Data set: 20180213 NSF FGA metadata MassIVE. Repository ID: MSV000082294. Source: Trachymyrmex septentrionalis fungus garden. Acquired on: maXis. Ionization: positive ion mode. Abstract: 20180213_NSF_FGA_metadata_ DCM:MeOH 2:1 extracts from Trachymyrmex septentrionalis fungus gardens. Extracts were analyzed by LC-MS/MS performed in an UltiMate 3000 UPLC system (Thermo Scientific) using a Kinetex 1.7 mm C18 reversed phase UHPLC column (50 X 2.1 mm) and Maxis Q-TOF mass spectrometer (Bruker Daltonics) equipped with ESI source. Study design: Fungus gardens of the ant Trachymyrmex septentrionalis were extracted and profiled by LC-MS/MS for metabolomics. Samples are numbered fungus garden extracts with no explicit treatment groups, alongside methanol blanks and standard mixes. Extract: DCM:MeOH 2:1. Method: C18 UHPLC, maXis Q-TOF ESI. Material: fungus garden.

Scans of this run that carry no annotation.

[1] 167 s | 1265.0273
126.0291,111; 562.9831,102; 567.7555,85; 574.3433,111; 583.6941,110; 588.8425,122; 596.0676,135; 602.6409,107; 634.7196,113; 644.0235,1000; 644.1676,132; 645.0027,161; 645.0720,88; 810.7692,165; 833.7048,86; 853.4080,92; 902.6311,99; 906.8363,171; 917.5548,94; 940.9222,97; 1116.5524,105; 1123.4817,102.

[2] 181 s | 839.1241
191.8097,83; 216.0435,89; 218.1144,1000; 219.0609,87; 219.1214,326; 300.0392,58; 305.1135,71; 410.0428,68; 453.7483,81; 471.0471,62; 477.6805,52; 598.8730,63; 607.2119,76; 622.0375,74; 644.0212,51; 658.7601,57; 686.9867,51; 695.9939,103; 696.9659,62; 706.0242,66; 716.1132,56; 749.9517,60.

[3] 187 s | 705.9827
272.0833,112; 336.8553,123; 340.9406,241; 350.0568,116; 366.1099,177; 374.0239,121; 374.0688,99; 406.0470,127; 416.8296,116; 470.8600,97; 527.1625,150; 572.0238,114; 599.8557,97; 602.0123,355; 602.1419,118; 619.9689,99; 643.1921,95; 644.0159,1000; 644.9867,211; 645.0386,129; 647.0508,135; 685.9906,224.

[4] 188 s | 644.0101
146.0379,163; 162.0879,129; 226.9085,159; 268.9435,144; 272.9761,182; 291.9110,184; 310.9436,195; 373.1143,131; 376.2144,144; 391.0045,127; 435.9757,127; 479.9385,142; 537.9889,207; 539.9957,224; 582.0323,159; 599.9573,207; 602.0207,1000; 603.0095,417; 604.0242,212; 623.0031,140; 639.9854,212; 640.9288,192.

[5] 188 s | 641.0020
247.1274,54; 248.9858,71; 271.9110,60; 275.1122,54; 309.0042,53; 392.9871,62; 477.9969,49; 479.6578,47; 521.9966,58; 540.0018,72; 540.0469,82; 541.0186,52; 547.9106,46; 562.0145,60; 582.0150,192; 601.9538,89; 602.0231,1000; 603.0171,176; 617.9410,69; 621.9865,59; 622.0447,47; 638.0122,59.

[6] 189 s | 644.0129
138.9854,141; 185.1774,67; 328.9954,70; 357.0289,69; 391.9836,93; 393.9511,90; 435.9742,85; 507.1536,79; 518.0085,154; 522.0056,71; 582.0059,72; 583.0106,65; 599.9510,84; 601.9574,123; 602.0267,1000; 602.9147,79; 603.0318,90; 604.0421,80; 639.9700,74; 641.5125,77; 642.0187,73; 644.0137,641.

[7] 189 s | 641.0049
220.9331,43; 311.9475,36; 342.2142,44; 393.9768,39; 408.6725,46; 459.0119,49; 469.9372,51; 493.2083,60; 499.9822,52; 504.8148,32; 508.8366,62; 538.0167,34; 541.0244,36; 542.0733,39; 562.0162,43; 562.8550,44; 582.0140,72; 601.9587,36; 602.0275,1000; 603.0344,133; 605.0436,57; 619.9731,64.

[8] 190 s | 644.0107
250.9775,134; 266.0456,179; 271.9720,115; 290.9539,134; 308.9474,120; 312.9345,137; 321.1228,105; 348.9420,108; 370.8443,148; 374.0241,150; 506.7982,140; 519.0085,108; 545.8052,173; 589.1198,159; 602.0239,1000; 602.1531,193; 602.9498,109; 603.0167,234; 620.0163,115; 639.9720,109; 641.4973,144; 644.0048,838.

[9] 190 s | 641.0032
176.0732,104; 196.0953,83; 213.1203,97; 286.9937,58; 310.9909,90; 346.1663,67; 375.9727,69; 392.7042,89; 423.8359,67; 455.9626,56; 488.0570,74; 512.9565,70; 520.0032,67; 522.0052,70; 549.0020,75; 576.2982,56; 582.0105,144; 599.0908,55; 602.0262,1000; 602.0961,55; 602.1428,69; 641.0127,177.

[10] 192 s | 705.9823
216.9275,131; 444.9297,138; 449.7731,120; 457.2271,141; 459.1743,173; 469.1101,154; 488.7948,99; 533.0516,118; 546.9301,99; 567.0436,101; 578.8806,198; 593.9781,108; 594.2007,125; 602.0194,302; 604.0250,120; 622.0297,136; 622.9299,99; 644.0080,1000; 645.0125,265; 657.9883,173; 679.9946,104; 705.9798,677.

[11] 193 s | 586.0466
136.9200,179; 228.9702,95; 269.9981,103; 271.9921,120; 310.9848,136; 311.9462,126; 317.8704,87; 330.8489,122; 371.9763,95; 392.0283,95; 393.9584,189; 395.9908,162; 400.7249,146; 413.9698,162; 433.1860,122; 460.7441,126; 468.5185,108; 496.0035,103; 542.7839,166; 557.9375,101; 558.0203,1000; 586.0536,142.

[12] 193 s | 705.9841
339.9566,113; 350.0148,83; 502.5682,99; 539.9767,152; 556.7280,101; 579.9410,88; 584.9736,78; 602.0232,426; 603.0156,69; 620.1496,124; 622.0107,281; 622.0553,157; 637.9815,83; 644.0067,1000; 645.0027,219; 657.1736,71; 657.9900,106; 659.9986,133; 661.2634,67; 685.9122,99; 698.0117,157; 705.9910,767.

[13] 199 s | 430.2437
102.0908,136; 115.0356,173; 123.1155,174; 127.0455,59; 159.0662,175; 162.9193,49; 166.1509,79; 180.0721,43; 184.1157,43; 206.8831,48; 214.9256,67; 216.1236,1000; 217.1367,55; 218.1249,66; 242.1362,65; 255.1581,59; 262.1147,24; 271.1217,37; 298.1984,49; 355.1100,42; 360.1077,26; 430.2387,31.

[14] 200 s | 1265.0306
218.9001,113; 443.0450,87; 523.9692,83; 614.2682,59; 640.8192,50; 644.0167,1000; 645.0247,190; 645.3069,61; 645.9874,46; 648.7921,74; 775.8101,120; 836.1711,89; 868.4995,76; 960.6651,41; 962.4591,108; 998.7037,74; 1017.2253,98; 1046.5969,67; 1052.6656,43; 1122.5129,121; 1157.8737,56; 1169.3320,74.

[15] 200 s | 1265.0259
127.0419,159; 283.9211,89; 523.0588,77; 556.9928,114; 559.8344,96; 587.9500,102; 616.1442,102; 624.7171,108; 644.0190,1000; 645.0284,295; 645.2870,51; 646.0143,76; 646.4034,161; 646.9879,96; 797.3243,96; 813.2975,79; 862.9526,122; 968.7276,99; 968.8892,88; 1006.1891,80; 1015.9133,127; 1018.0255,96.

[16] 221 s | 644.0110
180.1415,155; 195.1202,117; 204.9675,106; 235.1172,111; 279.9534,125; 279.9867,155; 334.9521,142; 354.0227,145; 374.7388,111; 419.0834,108; 434.0807,155; 519.0228,142; 561.9912,135; 582.0180,233; 602.0192,1000; 603.0203,217; 604.0122,132; 619.9642,212; 622.0203,109; 638.0170,105; 639.9656,200; 644.0115,673.

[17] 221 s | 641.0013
167.0694,88; 198.9309,71; 281.8074,58; 311.1584,53; 363.0699,53; 398.9615,83; 414.9638,53; 454.0052,71; 480.9706,50; 518.0258,121; 553.1910,50; 558.0170,69; 562.0153,117; 562.2226,71; 565.5792,56; 598.0726,71; 601.9410,59; 602.0209,1000; 603.0322,133; 604.0408,123; 622.0327,57; 630.9970,72.

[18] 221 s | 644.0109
181.0002,99; 203.0714,92; 249.0764,85; 287.0588,91; 393.9691,178; 431.9253,90; 456.0188,84; 471.1781,92; 475.9938,110; 518.0001,279; 521.9802,117; 538.0019,174; 540.0032,134; 582.0117,95; 582.0465,113; 602.0161,870; 603.0280,342; 617.9401,84; 619.9758,167; 640.9921,87; 641.9665,90; 644.0080,1000.

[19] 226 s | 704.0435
137.0583,132; 186.9821,86; 215.1402,86; 220.8968,96; 282.0317,89; 351.9639,76; 374.8062,154; 415.0536,96; 461.9674,96; 485.0944,96; 542.7252,147; 553.9161,120; 568.9833,75; 576.7349,86; 579.0378,96; 580.9424,86; 593.9631,118; 602.0261,204; 622.0397,78; 623.0252,74; 644.0081,1000; 644.9943,138.

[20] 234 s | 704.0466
240.1288,165; 242.0920,101; 338.9434,95; 341.2204,106; 378.7989,101; 402.1192,115; 407.2494,122; 431.1509,80; 442.9883,153; 455.9782,99; 462.8947,101; 486.7601,92; 544.6913,95; 553.0206,139; 578.8538,104; 602.0147,125; 628.9434,113; 644.0076,1000; 645.0066,132; 645.0573,146; 659.9681,102; 690.0121,128.

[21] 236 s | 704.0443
253.1413,121; 278.0522,106; 307.1886,110; 311.9615,164; 344.9388,149; 351.0074,107; 420.7930,127; 452.7641,77; 457.2217,100; 524.9271,94; 582.0049,98; 602.0224,206; 621.0099,78; 622.0213,172; 643.9269,97; 644.0134,1000; 644.9940,143; 645.0674,109; 645.2816,123; 649.2354,98; 661.2890,104; 677.9702,120.

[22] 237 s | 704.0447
141.0732,120; 191.0704,130; 231.0623,121; 285.1061,127; 313.9070,134; 425.2194,123; 436.9167,143; 441.0160,114; 537.3015,271; 544.8915,130; 550.7167,111; 552.0140,118; 561.9934,146; 581.8516,184; 582.0087,195; 602.0208,336; 603.0306,171; 631.2100,114; 644.0215,1000; 644.1813,145; 662.1189,118; 667.2740,159.

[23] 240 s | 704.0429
331.9834,102; 339.8779,92; 370.0170,77; 370.9828,168; 387.1628,136; 389.0238,84; 420.1765,114; 429.1020,134; 501.1230,206; 501.7875,134; 513.2241,122; 520.2491,193; 582.0359,148; 583.9452,76; 583.9844,168; 587.2790,124; 601.9980,141; 604.0765,87; 644.0075,1000; 645.0172,119; 659.9548,141; 678.2034,109.

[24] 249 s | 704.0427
149.0560,113; 173.1509,144; 269.1633,165; 273.0769,138; 280.9873,162; 281.0878,147; 305.1527,131; 337.1110,120; 360.0145,116; 477.9994,129; 480.4550,155; 506.3141,116; 562.0073,131; 564.8863,138; 566.8525,171; 586.8386,124; 602.0175,140; 617.9374,120; 619.9322,155; 644.0047,1000; 645.0123,309; 688.4724,160.

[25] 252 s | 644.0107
97.0528,95; 186.9665,86; 255.9807,95; 263.0222,110; 355.9610,88; 391.9599,74; 458.8667,79; 491.1501,76; 502.0162,104; 502.9977,97; 504.8196,78; 518.0147,101; 520.9929,96; 524.0900,116; 535.0335,68; 537.9989,111; 576.9536,89; 587.0397,79; 601.9761,81; 602.0229,1000; 602.3027,78; 619.9584,123.

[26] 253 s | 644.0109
176.0639,138; 245.9680,142; 247.0788,159; 290.9299,142; 292.0074,170; 342.2364,131; 352.0164,147; 382.1683,124; 428.0570,161; 486.9452,131; 518.0017,237; 539.9823,150; 541.2363,133; 555.9555,136; 599.9409,143; 602.0134,1000; 602.9486,150; 602.9813,145; 603.0244,221; 619.9664,214; 620.9604,140; 638.9844,177.

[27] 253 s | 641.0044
220.1361,69; 249.9012,83; 298.1329,76; 304.9180,92; 370.8489,93; 374.0486,66; 393.9709,73; 404.9674,66; 448.9299,69; 453.9230,62; 505.8618,86; 540.9845,66; 561.9966,64; 582.0280,66; 599.9496,161; 601.9354,80; 602.0242,1000; 603.0071,77; 604.0188,72; 608.1052,74; 619.9554,83; 641.0021,177.

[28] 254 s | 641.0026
154.8841,98; 182.9693,134; 268.8079,142; 310.9836,111; 313.1786,110; 330.9478,96; 419.1157,103; 434.8824,99; 446.9378,104; 451.1122,96; 453.9888,98; 497.2371,132; 518.0027,114; 521.3148,125; 537.9952,118; 539.9951,102; 557.0370,121; 599.9442,99; 602.0183,1000; 603.0170,102; 619.9548,110; 640.9932,193.

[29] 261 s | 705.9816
180.1395,132; 183.0622,138; 184.0680,142; 205.9504,114; 231.8810,100; 249.9167,102; 329.1701,100; 351.2177,142; 416.9814,105; 458.1351,103; 483.8726,115; 510.6870,102; 540.9366,126; 582.0125,100; 584.0451,100; 601.3016,99; 602.0211,224; 603.0247,126; 622.0253,230; 644.0081,1000; 701.1848,108; 705.9839,251.

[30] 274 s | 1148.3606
140.0623,21; 228.8987,24; 285.0214,33; 505.0732,18; 515.2294,21; 527.3328,1000; 528.3322,332; 529.3506,28; 569.3596,25; 594.1921,21; 643.1124,17; 644.0157,198; 644.9992,20; 646.0119,29; 646.9196,23; 689.8506,19; 691.7271,25; 736.9934,19; 738.5955,24; 811.7149,21; 864.1992,19; 1051.2817,22.

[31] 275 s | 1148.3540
225.1274,33; 256.9539,38; 309.1579,46; 335.2341,30; 527.3335,1000; 528.3368,404; 529.1479,30; 529.3408,81; 549.2692,43; 558.2952,41; 600.7772,48; 643.2075,29; 644.0125,254; 644.9601,31; 659.2687,37; 721.1014,30; 755.0157,34; 762.1857,30; 924.0072,30; 995.3659,33; 1031.2666,34; 1053.6360,30.

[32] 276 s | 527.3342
125.0540,106; 136.9198,109; 197.1358,137; 225.0411,129; 234.0617,121; 240.9423,59; 268.2303,130; 303.1246,138; 309.1480,117; 342.9958,77; 351.1786,48; 352.3446,111; 383.2604,98; 389.2922,114; 399.9691,111; 408.8215,108; 418.8471,106; 467.9871,92; 469.3245,64; 527.3355,1000.

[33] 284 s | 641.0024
120.0648,116; 123.0390,142; 186.9092,136; 346.0387,88; 400.9811,95; 458.2521,75; 463.8163,73; 516.3016,72; 517.9877,133; 539.9931,84; 551.1357,86; 551.9767,106; 565.1577,111; 601.2711,114; 602.0247,1000; 603.0238,273; 603.4024,106; 619.8459,94; 622.0517,67; 622.0874,97; 635.8415,59; 639.2977,72.

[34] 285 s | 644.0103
230.1060,130; 313.9337,102; 315.9249,130; 351.9846,124; 352.0547,176; 355.9422,137; 358.8188,98; 385.0026,122; 394.9812,143; 415.2223,107; 415.7475,102; 451.0883,163; 455.9888,130; 514.7877,137; 522.0104,100; 540.2219,168; 575.9526,119; 602.0253,1000; 602.1809,137; 603.0767,117; 634.5134,137; 641.0118,111.

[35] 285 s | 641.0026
184.0439,64; 215.1337,78; 246.9774,97; 363.1354,135; 428.9888,73; 442.6788,62; 449.0827,69; 451.9805,147; 460.0143,80; 465.2804,109; 488.9859,67; 517.9713,94; 518.9894,90; 540.0117,62; 576.3359,84; 582.0217,85; 602.0195,1000; 602.1525,62; 603.0291,232; 604.2754,78; 639.2798,64; 640.9954,140.

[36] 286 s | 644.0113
119.0515,185; 243.9433,155; 250.9356,202; 287.1122,146; 302.9464,183; 312.9902,149; 320.2070,200; 352.9441,217; 362.9579,185; 373.9676,146; 430.0086,155; 434.3195,176; 477.9435,157; 528.7238,157; 541.9992,384; 561.9958,157; 579.9155,146; 601.9139,174; 602.0350,762; 603.0269,327; 635.9755,176; 644.0068,1000.

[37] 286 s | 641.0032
137.0023,75; 203.1488,83; 208.8735,87; 275.0103,88; 318.9395,73; 327.8796,73; 330.9432,73; 331.9261,80; 373.0328,72; 444.2730,77; 501.9690,90; 505.2540,115; 528.9023,100; 529.2712,86; 539.0309,65; 542.0026,75; 561.0150,74; 602.0202,1000; 603.0327,342; 619.9334,70; 622.2955,74; 638.0007,81.

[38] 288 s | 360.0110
107.0851,148; 121.0665,150; 131.0169,210; 135.1161,496; 143.0890,111; 147.0390,140; 160.1016,125; 162.1259,1000; 163.1288,230; 180.1440,163; 206.0420,181; 206.9231,146; 210.8047,140; 229.0559,58; 231.1173,169; 233.0674,163; 243.0171,107; 251.9791,150; 281.8059,89; 282.1693,169; 330.0071,130.

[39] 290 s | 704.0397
118.0016,139; 155.0659,126; 201.0845,78; 248.0328,105; 284.9586,143; 289.0435,114; 321.1622,204; 332.9218,98; 414.9890,104; 436.6584,175; 477.7935,93; 524.9799,92; 526.9348,172; 547.0405,107; 561.3244,89; 582.0037,102; 599.9455,77; 602.0372,207; 620.9695,107; 644.0072,1000; 645.0244,158; 678.9359,96.

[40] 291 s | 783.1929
132.0231,105; 147.0423,1000; 148.0444,134; 167.0798,133; 196.9637,112; 217.1020,112; 230.8693,184; 253.0751,94; 287.0558,105; 297.1651,117; 343.1769,138; 351.8114,95; 402.9995,95; 439.0777,112; 451.0414,102; 484.9003,151; 561.8011,107; 562.0345,141; 595.3063,122; 608.9717,92; 686.9558,95; 694.6153,121.

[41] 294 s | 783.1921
147.0220,184; 147.0445,1000; 148.0462,203; 246.0064,64; 269.1701,73; 319.1549,88; 322.8597,75; 353.8453,97; 448.9764,99; 475.2878,78; 499.0488,58; 537.1832,75; 547.0580,67; 592.5779,81; 628.6866,60; 659.9789,62; 674.9984,129; 720.9288,76; 722.0125,82; 746.9952,72; 750.3659,102; 764.0219,56.

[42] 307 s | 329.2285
128.0713,120; 138.0552,142; 157.0202,85; 187.8584,157; 194.1207,37; 195.1387,107; 228.9042,118; 234.9752,120; 238.1133,72; 247.1345,89; 283.1283,78; 296.2931,73; 297.1071,96; 313.1742,127; 317.1451,87; 329.2316,1000.

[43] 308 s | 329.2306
132.1000,103; 149.0586,78; 153.0907,105; 206.8817,45; 225.8772,69; 229.1028,107; 233.1198,68; 247.0833,68; 263.1105,75; 283.0720,31; 295.2038,80; 315.2660,66; 329.2309,1000.

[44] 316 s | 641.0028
148.0378,183; 253.1732,177; 303.1181,183; 318.7953,227; 325.8996,224; 332.0298,194; 364.9832,186; 395.9701,172; 442.1599,147; 455.9724,213; 510.7603,186; 517.9928,183; 535.1683,158; 539.3085,147; 582.3230,147; 602.0243,1000; 603.0501,263; 604.3539,208; 605.1804,152; 623.0542,161; 628.6417,166; 639.3433,199.

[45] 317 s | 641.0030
278.1874,114; 282.9051,90; 309.9885,123; 371.0866,93; 394.0707,145; 401.1722,86; 422.2235,106; 477.9946,128; 478.2298,119; 515.0339,93; 520.0009,126; 533.2729,99; 541.2690,110; 549.0028,85; 553.3450,91; 554.2256,89; 582.0233,193; 590.2181,113; 600.6218,81; 602.0281,1000; 603.0006,86; 619.9846,113.

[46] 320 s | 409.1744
179.1416,115; 180.8893,73; 237.1585,76; 284.9761,45; 289.0838,71; 321.1182,104; 324.2300,64; 359.2473,67; 407.0578,59; 409.1742,1000.

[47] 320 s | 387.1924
116.0723,26; 155.0559,28; 165.0877,145; 165.1309,32; 169.0832,25; 175.0150,1000; 176.0173,101; 181.0221,43; 181.1236,41; 227.0463,88; 231.0796,67; 243.1254,28; 269.1000,25; 271.1247,28; 275.0662,88; 276.0717,33; 297.2168,26; 331.0985,48; 331.1302,246; 331.1846,32; 332.1401,38; 372.3359,30.

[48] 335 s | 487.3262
105.0321,149; 159.1195,118; 195.0027,126; 202.1070,74; 210.0638,122; 215.0254,108; 229.0817,109; 338.9120,151; 429.1492,83; 443.1099,81; 445.2683,79; 454.3339,126; 485.3960,72; 487.3245,1000.

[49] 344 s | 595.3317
250.9648,49; 259.1696,50; 295.1241,68; 302.1932,63; 317.0870,56; 317.1420,1000; 318.1476,264; 319.1532,49; 323.1525,66; 324.1582,50; 335.1542,958; 336.1574,97; 339.1497,53; 353.1630,222; 354.1702,182; 374.3094,83; 477.1525,68; 493.1444,54; 499.0859,45; 539.2648,56; 539.3084,50; 595.3378,109.

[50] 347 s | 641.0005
161.0394,83; 277.1483,82; 295.0585,118; 302.2064,94; 332.9614,89; 414.1665,208; 445.7981,89; 457.0110,92; 510.2455,96; 511.3543,97; 516.8781,90; 518.0050,81; 538.1486,86; 540.0123,140; 555.2054,123; 558.9423,122; 569.0273,81; 582.0289,120; 602.0299,1000; 603.0342,89; 624.0020,86; 641.0070,390.

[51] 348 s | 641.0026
178.8834,123; 179.0610,79; 212.1471,99; 253.1619,120; 289.9759,99; 315.1428,97; 317.1891,128; 327.1933,87; 337.1335,144; 339.0956,82; 370.1072,73; 383.1597,94; 426.0029,86; 445.1631,113; 456.2812,76; 477.9608,75; 516.2891,72; 541.0273,151; 553.0669,145; 577.0873,118; 580.9906,79; 602.0240,1000.

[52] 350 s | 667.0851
108.0875,18; 219.1087,15; 281.0486,11; 301.9893,16; 331.9489,23; 335.1830,12; 350.9920,11; 393.9726,12; 415.9632,13; 417.0310,11; 434.1371,11; 476.0011,16; 477.9838,34; 520.0003,22; 540.0092,105; 540.9939,18; 558.0292,33; 581.0073,13; 621.9034,20; 622.0278,1000; 623.0360,101; 624.0318,30.

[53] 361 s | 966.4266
206.0082,131; 209.1922,112; 333.2399,112; 338.1910,105; 347.8217,108; 349.2126,126; 414.3188,103; 418.9585,123; 485.1627,135; 540.8303,137; 603.0176,88; 622.0303,118; 644.2642,92; 695.9986,114; 697.2294,92; 726.4123,123; 865.0278,89; 902.1153,106; 906.4147,217; 907.3932,188; 912.1506,111; 966.4285,1000.

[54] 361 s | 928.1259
256.9858,167; 266.8798,151; 294.9336,132; 307.0941,1000; 311.0579,155; 311.1992,210; 333.2556,151; 381.0309,143; 405.2547,155; 450.8423,139; 455.1872,183; 603.5065,155; 644.0203,147; 695.9462,167; 702.9467,124; 735.1229,165; 827.1423,124; 839.0242,153; 846.9959,134; 858.8781,136; 869.0372,122; 885.8870,124.

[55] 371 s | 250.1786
138.0532,1000; 139.0556,120; 165.0488,126; 179.1014,91.

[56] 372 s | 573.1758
133.1021,41; 149.0661,50; 185.9499,27; 200.1422,51; 233.0734,59; 257.1622,68; 264.9883,53; 289.0190,32; 331.1125,50; 343.6707,57; 360.2509,45; 372.1137,48; 382.0890,47; 405.9952,42; 415.9648,51; 449.3163,44; 451.1437,42; 458.9897,20; 460.0623,32; 475.8849,50; 481.1995,42; 573.1740,1000.

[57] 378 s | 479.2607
116.9865,638; 179.0924,586; 184.9215,784; 198.8911,741; 208.0385,784; 229.0710,293; 234.0528,483; 249.1942,612; 300.8642,422; 309.0794,517; 321.2426,793; 323.1615,543; 352.0979,224; 365.1237,1000; 377.1145,603; 433.3299,483; 439.2292,431; 471.2015,267; 472.1971,336.

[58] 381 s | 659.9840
104.9894,188; 129.0752,157; 153.1266,131; 155.0856,121; 171.0813,159; 184.1027,122; 208.2072,167; 221.0799,166; 233.1359,122; 244.1019,291; 253.1487,186; 315.1905,140; 335.0702,162; 348.6788,147; 364.8917,164; 365.1364,1000; 391.0676,145; 408.0991,141; 453.1988,198; 547.9368,136; 582.0200,122; 602.0219,129.

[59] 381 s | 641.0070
203.1270,394; 221.1284,465; 234.0916,627; 259.1564,521; 271.2026,430; 281.2053,423; 283.0831,570; 375.1725,634; 379.1930,423; 426.0473,676; 431.3526,507; 518.0999,324; 565.3555,324; 580.9612,310; 582.0299,486; 602.0250,1000; 602.2069,380; 613.3932,444; 622.0533,542; 638.5057,345; 639.0410,465; 639.3652,282.

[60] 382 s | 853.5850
259.0022,110; 290.1972,108; 296.2100,198; 338.2797,114; 367.1358,131; 368.2776,139; 383.0237,114; 413.7018,108; 509.0772,167; 509.2778,147; 516.7122,147; 521.2118,135; 547.2724,139; 577.5149,122; 599.1428,120; 605.1615,186; 619.3372,143; 644.0112,188; 795.3521,155; 810.9940,108; 812.9937,139; 853.5781,1000.

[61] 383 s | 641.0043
135.9639,167; 142.9467,184; 167.9390,126; 307.0099,195; 331.9520,144; 398.9636,184; 447.2635,161; 476.0138,98; 495.2944,125; 519.2936,132; 519.9921,103; 534.3408,132; 537.2430,125; 563.0077,165; 579.0712,98; 601.9202,126; 602.0140,1000; 606.3792,153; 619.9445,113; 622.0447,253; 639.2026,100; 639.3171,130.

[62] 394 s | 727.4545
125.0004,123; 149.1179,101; 189.1252,124; 254.1735,78; 260.2388,77; 262.1053,102; 275.1184,95; 318.1910,93; 320.1899,65; 342.9380,72; 365.1468,125; 366.1909,37; 371.1673,119; 371.9732,91; 460.2129,64; 510.1234,123; 556.9663,80; 581.2948,102; 586.4030,46; 602.9866,64; 725.0193,63; 727.4538,1000.

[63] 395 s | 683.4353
141.0376,96; 173.0851,85; 199.0972,118; 201.0973,113; 217.0922,117; 229.1483,95; 235.0976,140; 243.1041,115; 280.8810,75; 281.1803,154; 298.1082,167; 332.1898,89; 361.0344,79; 379.2007,89; 397.2236,78; 409.1952,94; 510.1750,79; 585.9272,89; 654.1348,96; 655.9361,85; 681.4229,95; 683.4293,1000.
